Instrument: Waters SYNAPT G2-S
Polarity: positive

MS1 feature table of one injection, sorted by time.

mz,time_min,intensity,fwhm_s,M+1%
841.678,11.47,4.0e2,5,-
150.112,11.47,3.5e2,18,-
187.146,11.47,3.4e2,17,-
667.606,11.49,3.8e2,20,-
702.535,11.49,3.7e2,26,-
877.650,11.49,3.3e2,30,-
802.646,11.49,3.1e2,13,-
896.765,11.49,3.1e2,19,-
815.660,11.51,8.1e2,15,-
902.734,11.51,4.5e2,10,-
742.617,11.51,4.0e2,35,-
821.747,11.51,3.6e2,11,-
722.545,11.51,3.2e2,4,-
309.278,11.51,3.2e2,12,-
839.708,11.51,3.1e2,32,-
783.595,11.51,3.0e2,16,-
764.558,11.53,2.1e3,17,49
790.574,11.53,1.7e3,15,-
627.427,11.53,3.3e2,22,-
1035.746,11.54,3.5e3,5,74
610.576,11.54,1.2e3,6,35
462.392,11.54,5.7e2,6,-
863.637,11.54,4.7e2,28,-
870.657,11.54,4.4e2,19,-
478.366,11.54,2.9e2,5,-
834.761,11.56,6.1e2,7,-
832.696,11.56,4.8e2,10,-
820.646,11.56,3.9e2,24,-
649.483,11.56,3.5e2,8,-
715.486,11.56,3.5e2,30,-
864.668,11.56,3.4e2,8,-
255.065,11.56,2.9e2,22,-
151.097,11.56,2.9e2,16,-
796.737,11.59,1.2e3,81,71
689.483,11.59,1.2e3,18,-
791.577,11.59,9.3e2,8,-
808.736,11.59,7.8e2,45,-
902.728,11.59,5.3e2,28,81
727.541,11.59,4.6e2,28,-
792.702,11.59,4.2e2,8,-
841.720,11.59,4.1e2,12,-
250.178,11.59,3.9e2,26,-
526.431,11.59,3.9e2,33,-
545.457,11.59,3.8e2,9,-
877.712,11.59,3.4e2,15,-
664.506,11.59,3.4e2,13,-
810.572,11.59,3.4e2,13,-
512.380,11.59,3.3e2,17,-
572.489,11.59,3.2e2,8,-
816.589,11.61,1.9e3,13,-
842.705,11.61,5.8e2,4,51
804.654,11.61,5.7e2,18,-
770.560,11.61,4.9e2,33,65
638.556,11.61,4.4e2,10,-
473.308,11.61,4.1e2,24,-
549.421,11.61,3.8e2,10,-
726.543,11.61,3.8e2,12,-
598.628,11.61,3.3e2,43,-
817.633,11.61,3.1e2,21,-
854.656,11.61,3.0e2,9,-
857.692,11.62,6.9e2,31,-
793.591,11.62,6.7e2,16,49
843.694,11.62,6.0e2,13,-
787.624,11.62,5.0e2,9,-
436.037,11.62,4.9e2,19,-
733.514,11.62,4.3e2,48,-
788.575,11.62,4.2e2,10,-
717.560,11.62,3.9e2,32,-
398.991,11.62,3.9e2,33,-
839.660,11.62,3.6e2,11,-
766.560,11.62,3.4e2,10,-
291.143,11.62,3.0e2,5,-
762.564,11.62,2.9e2,12,-
876.710,11.64,5.3e2,23,-
809.568,11.64,5.3e2,12,-
462.286,11.64,3.9e2,6,-
870.723,11.64,3.7e2,9,-
905.685,11.64,3.7e2,22,-
732.499,11.64,3.6e2,16,-
280.097,11.64,3.3e2,28,-
605.384,11.64,3.2e2,11,-
838.659,11.64,3.1e2,6,-
666.603,11.66,8.8e2,18,-
790.637,11.66,5.5e2,6,-
826.632,11.66,4.8e2,9,-
821.738,11.66,4.4e2,22,-
787.680,11.66,3.7e2,7,-
614.481,11.66,3.7e2,12,-
482.404,11.66,2.9e2,41,-
788.646,11.66,2.8e2,5,-
722.550,11.67,1.8e3,12,78
950.715,11.67,5.0e2,13,-
676.520,11.67,4.5e2,7,-
718.558,11.67,4.4e2,4,-
665.388,11.67,4.3e2,53,-
734.533,11.67,4.2e2,8,-
870.645,11.67,3.8e2,13,-
822.661,11.67,3.7e2,16,-
337.104,11.67,3.6e2,12,-
828.715,11.67,3.4e2,32,-
920.721,11.67,3.4e2,13,-
701.532,11.67,3.3e2,28,-
788.623,11.67,3.1e2,4,-
870.696,11.67,3.1e2,14,-
817.592,11.69,9.8e2,11,-
601.437,11.69,5.9e2,9,-
570.458,11.69,5.3e2,22,-
848.780,11.69,4.4e2,9,-
686.553,11.69,4.1e2,21,-
799.678,11.69,3.9e2,57,-
692.616,11.69,3.6e2,14,-
689.536,11.69,3.3e2,10,-
846.699,11.69,3.1e2,29,-
724.054,11.69,3.1e2,7,-
393.297,11.69,2.9e2,7,-
670.560,11.71,7.7e2,10,-
489.212,11.71,7.0e2,8,33
898.770,11.71,5.4e2,14,-
735.542,11.71,3.5e2,17,-
693.534,11.71,3.1e2,16,-
728.604,11.71,3.0e2,42,-
312.362,11.71,2.9e2,18,-
692.493,11.73,6.5e2,9,-
667.561,11.73,5.1e2,7,51
828.657,11.73,4.1e2,14,-
856.729,11.73,3.3e2,60,-
494.351,11.73,2.9e2,10,-
906.684,11.74,8.9e2,13,49
816.601,11.74,8.5e2,6,-
723.548,11.74,5.7e2,10,-
815.594,11.74,3.6e2,28,-
690.490,11.74,3.5e2,16,-
667.452,11.74,3.3e2,15,-
675.515,11.76,8.2e2,14,-
818.670,11.76,6.6e2,28,-
776.539,11.76,5.5e2,13,-
895.715,11.76,5.4e2,24,-
826.620,11.76,5.3e2,14,-
395.167,11.76,5.1e2,15,-
820.625,11.76,3.8e2,37,-
689.473,11.76,3.5e2,21,-
864.657,11.76,3.0e2,8,-
996.753,11.76,2.9e2,21,-
797.661,11.76,2.8e2,16,-
691.491,11.78,1.2e3,17,-
696.575,11.78,5.3e2,15,-
792.578,11.78,5.2e2,16,-
837.771,11.78,4.4e2,73,-
615.578,11.78,3.8e2,16,-
488.393,11.78,3.3e2,14,-
717.508,11.79,4.4e2,12,-
552.635,11.79,4.2e2,39,-
780.704,11.79,3.8e2,48,-
436.035,11.79,3.3e2,16,-
230.140,11.79,2.9e2,21,-
538.362,11.81,9.0e2,7,-
870.653,11.81,4.0e2,9,-
740.521,11.81,3.9e2,16,-
811.588,11.81,3.7e2,23,-
866.683,11.81,3.4e2,4,-
862.661,11.83,6.8e2,13,74
841.718,11.83,3.3e2,10,-
759.555,11.83,3.2e2,8,-
664.458,11.83,3.2e2,20,-
839.662,11.83,3.1e2,10,-
570.597,11.86,3.2e3,6,39
469.330,11.86,1.0e3,8,-
834.750,11.86,7.9e2,12,41
823.756,11.86,7.3e2,21,-
857.705,11.86,6.4e2,49,-
900.799,11.86,6.2e2,22,-
775.618,11.86,6.0e2,33,-
654.602,11.86,5.3e2,5,-
339.053,11.86,5.1e2,31,-
783.725,11.86,5.0e2,17,-
872.764,11.86,4.9e2,12,-
240.232,11.86,4.9e2,24,-
908.700,11.86,4.9e2,21,-
354.285,11.86,4.5e2,25,-
871.745,11.86,4.5e2,10,-
739.573,11.86,4.1e2,8,-
877.647,11.86,4.0e2,11,-
217.105,11.86,3.9e2,21,-
291.141,11.86,3.9e2,24,-
572.489,11.86,3.8e2,9,-
512.377,11.86,3.7e2,21,-
718.504,11.86,3.7e2,11,-
762.569,11.86,3.7e2,10,-
149.024,11.86,3.7e2,24,-
635.490,11.86,3.6e2,58,-
818.604,11.86,3.6e2,32,-
690.528,11.86,3.3e2,14,-
787.676,11.86,3.1e2,8,-
700.566,11.86,3.1e2,10,-
656.496,11.86,3.1e2,10,-
826.698,11.86,3.0e2,14,-
144.982,11.86,3.0e2,17,-
871.702,11.86,3.0e2,16,-
732.580,11.86,2.8e2,11,-
829.723,11.86,2.8e2,11,-
